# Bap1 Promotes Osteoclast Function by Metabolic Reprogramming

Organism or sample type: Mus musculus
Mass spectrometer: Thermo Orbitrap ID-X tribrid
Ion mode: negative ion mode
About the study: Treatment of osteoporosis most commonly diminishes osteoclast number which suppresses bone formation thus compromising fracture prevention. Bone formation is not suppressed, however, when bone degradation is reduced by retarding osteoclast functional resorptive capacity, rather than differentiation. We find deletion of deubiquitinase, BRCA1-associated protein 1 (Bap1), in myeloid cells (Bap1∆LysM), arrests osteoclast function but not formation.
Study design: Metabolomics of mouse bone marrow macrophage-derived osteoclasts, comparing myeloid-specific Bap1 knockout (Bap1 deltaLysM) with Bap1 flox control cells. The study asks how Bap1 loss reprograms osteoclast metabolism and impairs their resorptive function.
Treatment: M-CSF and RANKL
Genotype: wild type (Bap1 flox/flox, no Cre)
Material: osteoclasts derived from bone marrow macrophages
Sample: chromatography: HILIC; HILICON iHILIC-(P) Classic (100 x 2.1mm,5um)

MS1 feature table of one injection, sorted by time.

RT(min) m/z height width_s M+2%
0.21 214.833 5.4e3 9 -
0.21 129.019 5.3e3 40 -
0.21 212.835 5.0e3 17 -
0.21 148.924 3.0e3 36 -
0.21 115.076 2.8e3 38 -
0.21 203.869 2.7e3 9 -
0.21 205.867 2.3e3 13 -
0.21 107.050 2.1e3 15 -
0.21 136.077 2.1e3 38 -
0.21 172.063 2.1e3 36 -
0.21 255.241 1.7e3 21 -
0.21 312.823 1.6e3 19 -
0.21 137.061 1.6e3 34 -
0.24 93.010 2.8e4 11 -
0.24 146.926 6.5e3 19 -
0.24 137.036 4.0e3 40 -
0.24 93.019 4.0e3 38 -
0.24 138.987 2.0e3 36 -
0.28 95.980 3.7e4 9 -
0.28 89.024 2.0e4 11 -
0.28 122.025 3.5e3 38 -
0.28 133.041 2.3e3 38 -
0.31 96.977 2.4e4 45 -
0.31 91.030 1.7e4 9 -
0.31 99.926 1.7e4 11 -
0.31 117.929 9.7e3 17 -
0.31 585.345 4.0e3 10 -
0.31 585.339 3.2e3 17 -
0.31 280.903 2.5e3 34 -
0.31 111.009 1.6e3 38 -
0.34 94.980 3.2e4 11 -
0.34 99.020 2.2e4 13 -
0.34 280.265 3.9e3 8 -
0.34 275.935 3.6e3 34 -
0.34 277.931 2.8e3 36 -
0.34 97.030 2.2e3 17 -
0.34 215.056 2.0e3 36 -
0.34 242.961 1.8e3 23 -
0.34 77.970 1.6e3 34 -
0.34 238.128 1.6e3 29 -
0.37 95.980 3.7e4 15 -
0.37 276.932 1.5e4 36 -
0.37 93.001 1.4e4 10 -
0.37 198.954 1.1e4 41 -
0.37 298.914 3.7e3 34 -
0.37 335.902 2.8e3 19 -
0.37 245.093 2.1e3 30 -
0.37 255.225 1.6e3 27 -
0.37 302.928 1.5e3 32 -
0.40 235.954 8.4e3 34 -
0.40 155.947 2.7e3 34 -
0.40 358.880 2.2e3 34 -
0.40 115.921 2.0e3 32 -
0.40 134.973 1.7e3 17 -
0.40 68.996 1.6e3 38 -
0.40 141.067 1.5e3 36 -
0.43 112.052 3.6e4 25 -
0.43 156.041 2.8e3 36 -
0.47 97.041 8.2e3 38 -
0.47 113.036 7.9e3 38 -
0.47 232.925 6.0e3 36 -
0.47 94.030 3.9e3 38 -
0.47 118.041 3.5e3 38 -
0.47 138.031 3.0e3 38 -
0.47 439.877 2.5e3 30 -
0.47 166.051 2.0e3 38 -
0.47 170.082 1.9e3 36 -
0.47 518.849 1.9e3 27 -
0.47 122.061 1.6e3 30 -
0.50 128.035 3.3e4 17 -
0.50 99.020 1.9e4 21 -
0.50 208.935 4.9e3 32 -
0.50 99.045 4.9e3 38 -
0.50 380.906 3.5e3 30 -
0.50 141.021 2.6e3 38 -
0.50 132.923 2.5e3 34 -
0.50 97.066 2.3e3 36 -
0.50 196.910 2.1e3 25 -
0.50 117.046 1.9e3 32 -
0.50 306.076 1.6e3 27 -
0.53 154.947 2.7e4 36 -
0.53 87.004 2.2e3 36 -
0.56 95.980 3.0e4 13 -
0.56 116.929 4.8e3 8 -
0.56 135.971 4.6e3 34 -
0.56 91.023 4.1e3 17 -
0.56 440.873 3.3e3 27 -
0.56 127.040 2.9e3 38 -
0.56 113.055 1.9e3 34 -
0.56 132.030 1.7e3 38 -
0.59 88.004 7.8e3 40 -
0.59 173.957 2.5e3 34 -
0.59 210.932 2.0e3 32 -
0.59 396.865 1.9e3 36 -
0.62 117.929 1.5e4 10 -
0.62 335.902 3.2e3 13 -
0.62 274.881 2.1e3 32 -
0.62 255.240 2.0e3 15 -
0.62 144.045 1.7e3 36 -
0.66 118.927 3.6e3 30 -
0.66 350.860 2.6e3 27 -
0.66 156.067 2.3e3 38 -
0.66 156.998 2.1e3 34 -
0.69 172.958 2.6e4 41 -
0.69 99.926 2.4e4 27 -
0.69 258.921 1.6e4 36 -
0.69 192.911 6.7e3 34 -
0.69 113.061 5.6e3 40 -
0.69 259.921 2.4e3 32 -
0.69 140.035 2.3e3 38 -
0.69 194.940 2.2e3 34 -
0.69 316.890 2.0e3 32 -
0.69 270.102 1.9e3 36 -
0.72 272.883 2.9e4 34 -
0.72 195.906 1.9e4 34 -
0.72 117.929 1.6e4 28 -
0.72 336.898 1.4e4 36 -
0.72 93.001 1.3e4 7 -
0.72 75.009 1.1e4 8 -
0.72 170.997 7.5e3 36 -
0.72 273.883 5.6e3 27 -
0.72 130.041 3.4e3 38 -
0.72 197.958 3.1e3 36 -
0.72 518.852 2.5e3 15 -
0.72 173.082 2.3e3 38 -
0.72 164.035 2.3e3 38 -
0.72 100.926 2.3e3 32 -
0.72 229.072 1.7e3 36 -
0.72 203.093 1.5e3 32 -
0.75 82.041 7.3e3 40 -
0.75 147.030 4.4e3 40 -
0.75 110.025 4.1e3 38 -
0.75 157.051 3.6e3 38 -
0.75 151.051 2.6e3 38 -
0.75 158.082 2.2e3 38 -
0.75 253.087 1.7e3 29 -
0.81 463.265 3.9e4 9 -
0.81 259.112 1.8e4 7 -
0.84 390.268 3.8e4 7 -
0.84 363.221 3.7e4 5 -
0.84 462.257 3.1e4 7 -
0.84 353.215 2.7e4 7 -
0.84 839.487 2.5e4 7 -
0.84 770.505 2.2e4 10 -
0.84 395.245 1.3e4 20 -
0.84 238.109 1.0e4 10 -
0.87 862.559 4.0e4 7 -
0.87 269.132 3.9e4 7 -
0.87 483.274 3.7e4 7 -
0.87 370.278 3.4e4 7 -
0.87 861.547 3.2e4 5 -
0.87 277.145 3.2e4 7 -
0.87 871.537 3.2e4 7 -
0.87 229.145 3.1e4 10 -
0.87 307.264 3.0e4 7 -
0.87 784.513 2.9e4 8 -
0.87 531.273 2.7e4 7 -
0.87 404.760 2.6e4 8 -
0.87 98.396 2.6e4 7 -
0.87 301.238 2.5e4 7 -
0.87 794.533 2.5e4 10 -
0.87 92.951 2.1e4 7 -
0.87 234.065 1.9e4 8 -
0.87 313.238 1.9e4 10 -
0.87 132.020 1.9e4 8 -
0.87 134.895 1.2e4 14 -
0.90 297.280 3.8e4 7 -
0.90 287.141 3.6e4 10 -
0.90 267.160 3.5e4 5 -
0.90 309.280 3.4e4 7 -
0.90 664.309 3.3e4 7 -
0.90 187.134 3.1e4 15 -
0.90 213.150 3.1e4 10 -
0.90 401.088 2.9e4 7 -
0.90 209.155 2.8e4 10 -
0.90 193.123 2.7e4 8 -
0.90 121.029 2.3e4 10 -
0.90 374.211 2.3e4 8 -
0.90 68.014 1.8e4 15 -
0.90 356.218 1.6e4 7 -
0.90 315.254 1.6e4 10 -
0.90 80.965 1.6e4 19 -
0.90 117.019 1.5e4 85 -
0.90 273.134 1.4e4 12 -
0.90 243.161 1.3e4 12 -
0.90 907.535 1.1e4 7 -
0.90 115.040 8.8e3 10 -
0.92 241.145 2.8e4 12 -
0.92 197.155 2.4e4 8 -
0.92 199.134 2.4e4 15 -
0.92 285.126 2.0e4 7 -
0.92 215.165 2.0e4 10 -
0.92 215.129 1.7e4 15 -
0.92 255.197 1.6e4 10 -
0.92 243.124 1.5e4 28 -
0.92 114.056 1.4e4 33 -
0.92 96.960 1.2e4 12 -
0.92 119.025 1.1e4 12 -
0.95 411.243 3.4e4 12 -
0.95 237.125 2.5e4 45 -
